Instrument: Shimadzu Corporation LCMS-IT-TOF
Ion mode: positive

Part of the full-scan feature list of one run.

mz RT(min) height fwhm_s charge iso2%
386.938 0.50 1.7e6 4 - -
387.940 0.50 7.7e5 4 - -
402.915 0.50 5.8e5 4 - -
342.944 0.50 2.7e5 4 - -
272.959 0.51 3.6e6 4 - -
177.040 0.63 3.8e5 3 - -
195.050 0.65 6.1e6 4 1 -
333.055 0.65 3.3e6 4 - -
355.095 0.65 1.2e6 3 - -
193.028 0.65 9.8e5 6 - -
379.078 0.65 4.3e5 4 - -
251.050 0.65 4.1e5 4 - -
315.079 0.65 3.9e5 4 - -
324.092 0.65 3.5e5 4 - -
300.041 0.66 2.5e6 5 - -
223.044 0.66 1.5e6 5 - -
209.029 0.66 1.1e6 4 - -
193.032 0.66 9.9e5 8 - -
357.098 0.66 6.4e5 4 - -
537.146 0.66 1.5e5 4 - -
179.055 0.68 5.4e5 6 - -
536.125 0.68 5.1e5 5 - -
190.018 0.68 1.5e5 5 - -
763.184 0.70 1.1e6 5 1 -
409.066 0.70 8.3e5 5 - -
440.081 0.70 5.3e5 6 - -
241.007 0.70 1.6e5 7 - -
351.056 0.73 1.3e7 5 - -
601.129 0.73 2.1e6 7 1 -
508.131 0.73 8.1e5 4 - -
191.018 0.75 3.6e6 4 - -
449.025 0.75 3.0e6 4 1 -
166.017 0.75 1.6e6 4 - -
196.026 0.75 6.6e5 7 - -
173.009 0.75 6.4e5 5 - -
354.063 0.75 3.3e5 4 - -
351.402 0.75 2.3e5 4 - -
194.927 0.75 1.9e5 4 - -
145.014 0.78 7.1e5 5 - -
649.186 0.78 4.0e5 4 - -
356.048 0.78 2.3e5 12 - -
370.020 0.78 1.9e5 3 - -
343.046 0.80 4.0e5 6 - -
322.044 0.80 2.8e5 5 - -
461.004 0.80 2.1e5 4 - -
331.043 0.81 3.1e6 6 - -
175.025 0.81 2.6e6 6 - -
342.049 0.81 2.1e6 5 - -
272.994 0.81 1.7e6 8 - -
332.997 0.81 4.6e5 5 - -
435.045 0.81 3.5e5 5 - -
255.354 0.85 5.2e5 6 - -
254.983 0.86 1.7e7 8 1 9
345.993 0.86 5.2e5 6 - -
255.278 0.86 3.8e5 4 - -
288.987 0.95 2.4e6 5 - -
405.027 0.95 1.4e6 10 - -
421.002 0.95 8.0e5 6 - -
310.967 0.95 2.7e5 7 - -
435.955 0.95 2.2e5 5 - -
406.994 0.96 1.5e6 7 - -
436.965 0.98 3.0e5 7 - -
293.050 0.98 2.2e5 5 - -
351.056 1.00 1.1e7 3 - -
353.061 1.00 3.8e5 3 - -
191.532 1.00 1.6e5 8 - -
191.019 1.03 1.4e7 10 1 2
391.031 1.03 1.7e6 8 1 -
424.048 1.03 8.5e5 7 - -
191.339 1.03 4.0e5 8 - -
191.274 1.03 2.0e5 10 - -
248.022 1.11 2.6e5 3 - -
335.050 1.13 1.6e7 3 - -
264.989 1.13 4.9e5 3 - -
554.136 1.15 1.9e5 5 - -
397.006 1.15 1.6e5 4 - -
359.044 1.16 1.4e6 6 - -
391.034 1.16 4.5e5 3 - -
421.003 1.18 5.4e5 3 - -
406.997 1.18 4.3e5 4 - -
402.991 1.18 1.7e5 7 - -
191.019 1.20 6.1e6 5 - -
173.009 1.20 3.0e6 5 1 2
467.090 1.20 2.2e6 5 - -
345.057 1.25 4.0e5 5 - -
248.024 1.25 2.4e5 4 - -
608.144 1.30 5.4e5 5 - -
477.124 1.40 1.4e6 5 1 -
418.109 1.41 5.0e5 5 - -
285.063 1.45 1.1e6 9 1 -
205.033 1.45 5.8e5 5 - -
175.025 1.51 2.0e5 4 - -
359.097 1.53 1.2e6 6 1 -
269.126 1.58 1.9e6 7 1 -
477.126 1.58 1.8e5 3 - -
622.171 1.60 2.3e5 6 - -
272.042 1.60 1.8e5 6 - -
475.110 1.63 3.7e5 6 - -
245.111 1.66 3.5e5 5 - -
330.079 1.66 2.8e5 6 - -
263.023 1.70 6.3e5 5 - -
275.038 1.70 4.2e5 5 - -
260.023 1.71 1.5e6 5 - -
161.046 1.71 3.0e5 5 - -
298.953 1.71 2.1e5 5 - -
317.049 1.73 1.2e6 5 1 -
218.995 1.73 2.3e5 7 - -
238.985 1.75 5.7e5 4 - -
284.075 1.76 2.2e5 7 - -
270.025 1.78 1.7e5 6 - -
414.966 1.78 1.6e5 4 - -
377.011 1.80 3.9e6 4 - -
188.002 1.80 1.8e6 6 - -
398.993 1.80 6.5e5 5 - -
267.957 1.80 2.1e5 4 - -
279.994 1.81 8.1e5 9 1 -
351.116 1.86 4.2e5 5 - -
289.056 1.90 1.8e5 8 - -
303.030 1.91 3.2e6 6 1 19
329.051 1.91 1.8e6 5 1 -
205.034 1.93 3.7e5 5 - -
161.046 1.95 2.6e5 4 - -
275.039 1.96 3.1e5 6 - -
292.085 1.98 3.4e5 5 - -
481.068 2.05 4.9e5 6 - -
265.118 2.08 7.9e5 5 1 -
471.104 2.08 4.9e5 3 - -
424.038 2.10 1.5e5 7 - -
204.978 2.13 6.8e5 8 - -
243.096 2.13 1.8e5 6 - -
487.079 2.16 1.9e5 4 - -
219.076 2.18 2.0e5 5 - -
389.107 2.20 5.0e6 6 1 -
312.094 2.23 3.0e5 3 - -
288.068 2.28 3.1e5 4 - -
174.076 2.28 2.9e5 7 - -
507.133 2.30 6.6e5 5 1 -
329.050 2.31 8.7e5 6 - -
234.989 2.36 1.8e5 6 - -
215.101 2.41 1.5e6 6 - -
431.215 2.41 9.5e5 4 - -
162.022 2.41 4.2e5 7 - -
278.069 2.46 3.0e5 10 - -
324.072 2.48 1.9e6 6 - -
481.073 2.48 1.7e5 5 - -
267.073 2.50 7.7e5 7 - -
182.044 2.50 3.9e5 5 - -
238.020 2.51 1.9e5 13 - -
297.121 2.51 1.6e5 4 - -
277.002 2.58 3.8e5 11 - -
218.996 2.60 7.5e5 9 1 -
328.044 2.63 1.7e6 6 1 -
258.990 2.63 8.2e5 8 - -
395.027 2.66 3.0e5 7 - -
344.040 2.68 2.7e5 5 - -
305.044 2.75 9.2e5 6 - -
327.022 2.76 1.6e5 4 - -
218.995 2.80 3.4e5 7 - -
301.055 2.80 1.7e5 6 - -
268.047 2.81 1.5e5 7 - -
402.994 3.05 2.9e5 7 - -
381.011 3.06 2.6e6 6 1 7
329.048 3.08 3.2e5 11 - -
188.092 3.11 2.1e5 7 - -
463.109 3.13 5.5e5 6 1 -
315.073 3.15 8.5e5 6 - -
458.177 3.16 2.5e5 4 - -
412.133 3.16 2.5e5 5 - -
297.120 3.18 2.3e5 6 - -
316.081 3.18 1.5e5 5 - -
262.004 3.20 1.5e5 6 - -
473.085 3.21 8.1e5 5 - -
323.037 3.25 2.1e5 7 - -
285.060 3.28 4.6e5 7 - -
218.994 3.30 9.8e5 5 - -
203.000 3.30 1.9e5 10 - -
347.098 3.31 8.3e6 5 1 4
232.974 3.31 2.2e6 7 1 2
302.060 3.31 2.9e5 6 - -
381.014 3.31 2.6e5 5 - -
204.978 3.35 1.7e6 7 - -
305.043 3.45 4.9e5 10 - -
348.085 3.45 2.0e5 7 - -
310.105 3.46 4.2e5 4 - -
311.119 3.48 5.0e5 7 - -
381.013 3.48 1.4e5 9 - -
289.139 3.50 7.3e5 6 1 -
144.066 3.50 4.0e5 7 - -
215.101 3.53 5.0e5 10 - -
248.005 3.53 2.2e5 7 - -
301.056 3.61 8.1e5 7 - -
248.060 3.63 1.8e5 8 - -
365.133 3.66 1.1e6 5 - -
309.111 3.66 2.0e5 5 - -
283.066 3.73 7.5e5 4 - -
246.991 3.73 6.0e5 5 - -
388.136 3.73 2.1e5 4 - -
340.101 3.80 2.1e6 7 1 -
232.974 3.80 1.1e6 10 - -
264.000 3.80 3.0e5 5 - -
